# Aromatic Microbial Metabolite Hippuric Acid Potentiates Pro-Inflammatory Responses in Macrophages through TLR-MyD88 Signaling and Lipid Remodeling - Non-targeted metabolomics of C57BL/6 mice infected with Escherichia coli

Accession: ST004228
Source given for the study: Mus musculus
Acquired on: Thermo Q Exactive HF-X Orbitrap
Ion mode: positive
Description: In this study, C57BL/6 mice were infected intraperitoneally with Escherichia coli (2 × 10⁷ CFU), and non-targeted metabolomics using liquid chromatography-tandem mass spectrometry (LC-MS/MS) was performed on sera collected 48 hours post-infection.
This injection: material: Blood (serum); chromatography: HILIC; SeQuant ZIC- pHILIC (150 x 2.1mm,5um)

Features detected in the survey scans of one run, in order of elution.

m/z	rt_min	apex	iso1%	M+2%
285.243	1.31	1.5e5	-	-
416.229	1.33	1.3e6	21	-
107.049	1.33	7.5e5	-	-
275.169	1.33	6.8e5	44	-
271.227	1.33	6.3e5	-	-
295.227	1.33	3.7e5	-	-
79.384	1.35	2.7e6	-	-
320.951	1.35	4.7e5	-	-
221.191	1.35	2.4e5	-	-
663.455	1.37	4.9e6	43	8
498.805	1.37	3.0e6	57	-
680.482	1.37	2.0e6	50	-
427.265	1.37	1.7e6	65	-
637.307	1.37	8.9e5	-	-
583.378	1.37	6.8e5	77	-
429.237	1.37	6.0e5	51	-
52.576	1.37	4.8e5	-	-
320.701	1.37	4.7e5	-	-
272.186	1.37	4.6e5	-	-
362.988	1.37	4.6e5	50	-
628.196	1.37	4.3e5	-	-
686.558	1.37	3.7e5	-	-
640.394	1.37	2.9e5	-	-
391.746	1.37	2.4e5	-	-
235.206	1.37	1.9e5	-	-
79.384	1.38	4.0e6	-	-
332.872	1.38	3.8e6	59	-
529.256	1.38	3.5e6	30	-
389.255	1.38	3.0e6	65	-
425.776	1.38	2.6e6	45	-
713.462	1.38	2.5e6	-	-
107.049	1.38	2.4e6	-	-
391.285	1.38	2.3e6	19	-
585.318	1.38	2.1e6	38	-
351.244	1.38	2.1e6	50	-
696.436	1.38	2.0e6	55	-
730.465	1.38	1.9e6	43	-
259.170	1.38	1.9e6	18	-
79.496	1.38	1.8e6	-	-
371.102	1.38	1.6e6	19	-
292.193	1.38	1.4e6	30	-
178.615	1.38	1.3e6	-	-
363.192	1.38	1.2e6	20	-
372.221	1.38	1.2e6	35	-
79.496	1.38	1.1e6	-	-
292.444	1.38	1.1e6	-	-
178.618	1.38	1.0e6	-	-
654.333	1.38	9.4e5	42	-
263.685	1.38	8.8e5	-	-
342.876	1.38	8.3e5	-	-
255.160	1.38	7.5e5	-	-
355.071	1.38	7.5e5	-	-
362.298	1.38	7.2e5	-	-
719.426	1.38	6.5e5	-	-
526.362	1.38	6.4e5	-	-
141.066	1.38	6.3e5	-	-
263.936	1.38	6.1e5	-	-
554.177	1.38	5.9e5	-	-
178.866	1.38	5.7e5	-	-
445.121	1.38	5.7e5	-	-
445.637	1.38	5.5e5	59	-
363.238	1.38	5.2e5	-	-
334.479	1.38	5.1e5	-	-
309.537	1.38	5.0e5	54	-
463.802	1.38	4.6e5	50	-
301.098	1.38	4.6e5	-	-
178.869	1.38	4.4e5	-	-
391.496	1.38	4.4e5	-	-
205.123	1.38	4.0e5	-	-
250.155	1.38	3.9e5	-	-
334.730	1.38	3.8e5	-	-
483.648	1.38	3.7e5	-	-
712.454	1.38	3.6e5	-	-
746.460	1.38	3.1e5	-	-
207.175	1.38	3.0e5	-	-
298.083	1.38	3.0e5	-	-
267.196	1.38	2.7e5	-	-
672.386	1.38	2.7e5	-	-
376.314	1.38	2.6e5	-	-
440.411	1.38	2.5e5	-	-
404.265	1.38	2.4e5	-	-
513.810	1.38	2.4e5	-	-
399.311	1.38	2.1e5	-	-
216.124	1.38	2.0e5	-	-
256.851	1.40	4.4e6	50	-
599.391	1.40	1.9e6	30	-
502.317	1.40	1.9e6	34	-
485.291	1.40	1.8e6	32	-
297.083	1.40	1.5e6	-	-
379.228	1.40	7.4e5	33	-
193.139	1.40	6.5e5	-	-
299.062	1.40	6.0e5	-	-
427.253	1.40	5.7e5	-	-
219.175	1.40	5.6e5	-	-
389.112	1.40	5.4e5	-	-
640.373	1.40	5.3e5	-	-
121.029	1.40	4.7e5	-	-
371.316	1.40	4.1e5	-	-
190.072	1.40	3.5e5	-	-
322.078	1.40	3.1e5	-	-
567.365	1.40	3.0e5	-	-
313.274	1.40	2.4e5	-	-
281.052	1.40	2.3e5	-	-
239.201	1.40	2.1e5	-	-
177.164	1.40	2.0e5	-	-
384.773	1.42	4.9e6	36	-
451.319	1.42	3.2e6	26	-
338.342	1.42	2.5e6	23	-
322.212	1.42	1.5e6	35	-
430.244	1.42	1.4e6	25	-
251.047	1.42	1.0e6	-	-
399.251	1.42	9.6e5	-	-
228.196	1.42	7.6e5	-	-
133.102	1.42	7.3e5	-	-
370.296	1.42	7.0e5	-	-
237.185	1.42	4.9e5	-	-
269.248	1.42	4.8e5	-	-
377.258	1.42	4.8e5	-	-
224.100	1.42	4.0e5	-	-
390.322	1.42	3.9e5	-	-
197.154	1.42	3.9e5	-	-
458.349	1.42	3.7e5	-	-
311.295	1.42	3.6e5	-	-
309.207	1.42	3.3e5	-	-
143.095	1.42	3.1e5	-	-
75.049	1.42	2.7e5	-	-
265.217	1.42	2.7e5	-	-
369.126	1.42	2.7e5	-	-
339.290	1.42	2.6e5	-	-
337.201	1.42	2.5e5	-	-
363.254	1.42	2.0e5	-	-
315.254	1.42	2.0e5	-	-
309.279	1.42	1.9e5	-	-
223.064	1.44	5.1e6	7	10
454.292	1.44	5.0e6	24	-
325.140	1.44	4.3e6	16	-
284.295	1.44	3.6e6	18	-
381.203	1.44	1.6e6	21	-
224.064	1.44	7.7e5	-	-
121.065	1.44	7.7e5	-	-
355.285	1.44	6.8e5	-	-
326.270	1.44	5.7e5	-	-
199.037	1.44	5.4e5	-	-
135.117	1.44	5.1e5	-	-
315.205	1.44	5.0e5	-	-
94.064	1.44	4.9e5	-	-
414.322	1.44	4.6e5	-	-
460.255	1.44	4.6e5	-	-
225.043	1.44	4.1e5	-	-
359.316	1.44	4.1e5	-	-
381.298	1.44	4.0e5	-	-
297.243	1.44	3.9e5	-	-
310.238	1.44	3.8e5	-	-
92.058	1.44	3.6e5	-	-
332.120	1.44	3.6e5	-	-
279.232	1.44	3.2e5	-	-
98.320	1.44	3.1e5	-	-
179.144	1.44	2.8e5	-	-
175.149	1.44	2.7e5	-	-
98.321	1.44	2.7e5	-	-
232.191	1.44	2.5e5	-	-
265.180	1.44	2.4e5	-	-
110.105	1.44	2.3e5	-	-
169.159	1.44	2.2e5	-	-
203.107	1.44	1.9e5	-	-
265.196	1.46	6.2e5	28	-
151.149	1.46	5.9e5	-	-
227.201	1.46	5.1e5	-	-
341.306	1.46	4.5e5	-	-
183.138	1.46	4.0e5	-	-
167.143	1.46	3.1e5	-	-
163.149	1.46	3.0e5	-	-
193.159	1.46	2.9e5	-	-
332.150	1.46	2.9e5	-	-
205.159	1.46	2.8e5	-	-
283.264	1.46	2.7e5	-	-
415.212	1.46	2.6e5	-	-
277.180	1.46	2.5e5	-	-
327.254	1.46	2.4e5	-	-
293.175	1.46	2.4e5	-	-
360.202	1.46	2.2e5	-	-
298.274	1.46	2.1e5	-	-
269.212	1.46	2.0e5	-	-
419.775	1.48	1.4e6	41	-
404.207	1.48	1.1e6	26	-
118.065	1.48	7.1e5	-	-
297.207	1.48	1.9e5	-	-
280.186	1.50	1.4e6	38	-
105.070	1.50	8.6e5	-	-
209.154	1.50	6.5e5	-	-
318.192	1.50	6.0e5	-	-
149.133	1.50	5.1e5	-	-
288.181	1.50	3.6e5	-	-
225.185	1.50	3.3e5	-	-
213.185	1.50	2.6e5	-	-
227.165	1.50	2.3e5	-	-
357.301	1.50	2.2e5	-	-
387.181	1.52	1.7e6	27	-
485.359	1.52	1.3e6	31	-
253.180	1.52	4.8e5	-	-
306.192	1.52	4.7e5	-	-
244.155	1.52	4.0e5	-	-
235.170	1.52	4.0e5	-	-
327.079	1.52	3.8e5	-	-
295.191	1.52	3.6e5	-	-
251.165	1.52	3.3e5	-	-
393.252	1.52	2.5e5	-	-
378.213	1.52	2.2e5	-	-
123.117	1.53	1.6e6	-	-
167.107	1.53	1.0e6	-	-
151.112	1.53	7.5e5	-	-
246.170	1.53	6.7e5	-	-
95.049	1.53	4.9e5	-	-
149.097	1.53	4.5e5	-	-
269.175	1.53	4.3e5	-	-
221.154	1.53	4.0e5	-	-
165.128	1.53	3.3e5	-	-
207.102	1.53	3.1e5	-	-
271.191	1.53	3.0e5	-	-
221.118	1.53	3.0e5	-	-
290.197	1.53	2.9e5	-	-
311.186	1.53	2.8e5	-	-
362.218	1.53	2.8e5	-	-
83.086	1.53	2.8e5	-	-
251.201	1.53	2.6e5	-	-
173.133	1.53	2.0e5	-	-
165.164	1.53	1.9e5	-	-
226.181	1.55	7.5e5	-	-
239.128	1.55	6.1e5	-	-
93.070	1.55	5.8e5	-	-
244.191	1.55	5.3e5	-	-
147.117	1.55	3.5e5	-	-
285.170	1.55	2.6e5	-	-
98.068	1.55	2.5e5	-	-
376.234	1.55	2.5e5	-	-
273.170	1.55	2.0e5	-	-
85.065	1.57	5.4e5	-	-
360.239	1.57	3.9e5	-	-
269.139	1.57	2.8e5	-	-
348.202	1.57	2.7e5	-	-
119.050	1.57	2.5e5	-	-
332.207	1.57	2.5e5	-	-
392.229	1.57	2.4e5	-	-
181.159	1.57	2.2e5	-	-
364.197	1.57	2.1e5	-	-
229.144	1.59	6.9e5	-	-
81.070	1.59	6.7e5	-	-
195.102	1.59	5.8e5	-	-
239.165	1.59	5.3e5	-	-
241.144	1.59	5.2e5	-	-
334.187	1.59	4.6e5	-	-
135.081	1.59	4.6e5	-	-
251.128	1.59	4.6e5	-	-
256.264	1.59	4.3e5	-	-
207.139	1.59	3.0e5	-	-
380.229	1.59	2.6e5	-	-
230.176	1.59	2.3e5	-	-
364.234	1.59	2.3e5	-	-
139.112	1.61	1.1e6	-	-
195.138	1.61	8.9e5	-	-
119.086	1.61	8.7e5	-	-
211.133	1.61	7.8e5	-	-
197.118	1.61	7.3e5	-	-
193.123	1.61	6.4e5	-	-
124.084	1.61	5.3e5	-	-
163.112	1.61	4.7e5	-	-
237.149	1.61	4.5e5	-	-
267.160	1.61	4.2e5	-	-
137.133	1.61	3.9e5	-	-
161.133	1.61	2.7e5	-	-
200.201	1.61	2.5e5	-	-
255.232	1.61	2.5e5	-	-
282.280	1.61	2.4e5	-	-
241.180	1.61	2.1e5	-	-
220.183	1.61	2.0e5	-	-
109.102	1.63	2.8e6	-	-
95.086	1.63	2.2e6	-	-
137.096	1.63	1.3e6	-	-
253.144	1.63	4.7e5	-	-
225.149	1.63	4.6e5	-	-
223.133	1.63	4.1e5	-	-
177.128	1.63	4.0e5	-	-
271.154	1.63	4.0e5	-	-
213.149	1.63	3.9e5	-	-
336.568	1.63	3.5e5	-	-
283.118	1.63	3.5e5	-	-
159.117	1.63	3.5e5	-	-
83.049	1.63	3.2e5	-	-
194.113	1.63	2.6e5	-	-
260.186	1.63	2.1e5	-	-
288.217	1.63	2.0e5	-	-
69.070	1.63	2.0e5	-	-
171.102	1.65	9.4e5	-	-
188.165	1.65	7.9e5	-	-
181.086	1.65	4.3e5	-	-
283.155	1.65	3.1e5	-	-
191.107	1.65	3.0e5	-	-
191.144	1.65	2.5e5	-	-
297.170	1.65	2.3e5	-	-
219.139	1.65	2.2e5	-	-
317.216	1.67	1.2e6	-	-
125.096	1.67	1.1e6	-	-
107.086	1.67	1.0e6	-	-
179.107	1.67	9.4e5	-	-
192.115	1.67	6.6e5	-	-
274.165	1.67	6.1e5	-	-
213.113	1.67	5.2e5	-	-
304.176	1.67	4.9e5	-	-
255.123	1.67	3.2e5	-	-
267.123	1.67	3.1e5	-	-
322.187	1.67	3.1e5	-	-
171.126	1.67	2.9e5	-	-
141.128	1.67	2.4e5	-	-
250.181	1.67	2.2e5	-	-
155.107	1.69	1.5e6	-	-
153.091	1.69	1.4e6	-	-
181.123	1.69	1.1e6	-	-
127.076	1.69	1.1e6	-	-
165.091	1.69	8.5e5	-	-
131.071	1.69	8.1e5	-	-
271.178	1.69	6.5e5	-	-
215.128	1.69	5.5e5	-	-
209.118	1.69	4.7e5	-	-
484.231	1.69	4.6e5	-	-
279.189	1.69	4.1e5	-	-
268.191	1.69	3.9e5	-	-
320.207	1.69	3.7e5	-	-
159.066	1.69	3.2e5	-	-
199.133	1.69	3.1e5	-	-
175.112	1.69	3.1e5	-	-
229.108	1.69	2.5e5	-	-
257.139	1.69	2.4e5	-	-
302.160	1.69	2.1e5	-	-
111.081	1.70	2.6e6	-	-
141.091	1.70	1.6e6	-	-
139.076	1.70	1.2e6	-	-
111.044	1.70	7.6e5	-	-
242.176	1.70	6.2e5	-	-
185.118	1.70	5.0e5	-	-
198.186	1.70	3.8e5	-	-
358.368	1.70	3.4e5	-	-
177.091	1.70	3.2e5	-	-
136.112	1.70	2.7e5	-	-
356.280	1.70	2.1e5	-	-
340.197	1.70	2.0e5	-	-
265.180	1.70	2.0e5	-	-
97.065	1.72	4.0e6	-	-
115.076	1.72	3.0e6	-	-
149.118	1.72	2.9e6	-	-
99.044	1.72	1.9e6	-	-
109.065	1.72	1.8e6	-	-
121.102	1.72	1.6e6	11	-
113.060	1.72	1.2e6	-	-
181.098	1.72	9.4e5	-	-
99.081	1.72	8.9e5	-	-
346.223	1.72	7.8e5	-	-
260.150	1.72	7.3e5	-	-
157.086	1.72	6.2e5	-	-
555.365	1.72	5.9e5	-	-
248.150	1.72	5.3e5	-	-
113.096	1.72	4.6e5	-	-
225.113	1.72	4.3e5	-	-
232.155	1.72	3.7e5	-	-
276.181	1.72	3.4e5	-	-
410.239	1.72	2.5e5	-	-
272.150	1.72	2.3e5	-	-
301.165	1.72	2.3e5	-	-
258.170	1.72	2.1e5	-	-
264.181	1.72	2.1e5	-	-
308.207	1.72	2.1e5	-	-
248.186	1.72	2.0e5	-	-
187.133	1.72	1.6e5	-	-
169.086	1.74	4.3e6	9	-
101.060	1.74	1.8e6	-	-
362.759	1.74	6.9e5	42	-
324.202	1.74	5.1e5	-	-
137.060	1.74	2.8e5	-	-
85.029	1.74	2.5e5	-	-
141.055	1.74	2.3e5	-	-
235.133	1.74	2.1e5	-	-
234.171	1.74	1.9e5	-	-
183.102	1.76	2.5e6	-	-
227.128	1.76	1.1e6	-	-
336.202	1.76	5.3e5	-	-
245.139	1.76	3.1e5	-	-
320.171	1.76	2.9e5	-	-
73.065	1.78	2.2e6	-	-
278.160	1.78	1.0e6	-	-
231.123	1.78	3.7e5	-	-
276.145	1.78	3.7e5	-	-
153.055	1.78	3.0e5	-	-
251.186	1.78	2.3e5	-	-
204.124	1.80	1.5e6	-	-
262.165	1.80	1.3e6	-	-
122.097	1.80	9.9e5	-	-
290.160	1.80	7.9e5	-	-
266.160	1.80	7.5e5	-	-
243.123	1.80	3.3e5	-	-
173.118	1.80	3.2e5	-	-
220.118	1.80	3.1e5	-	-
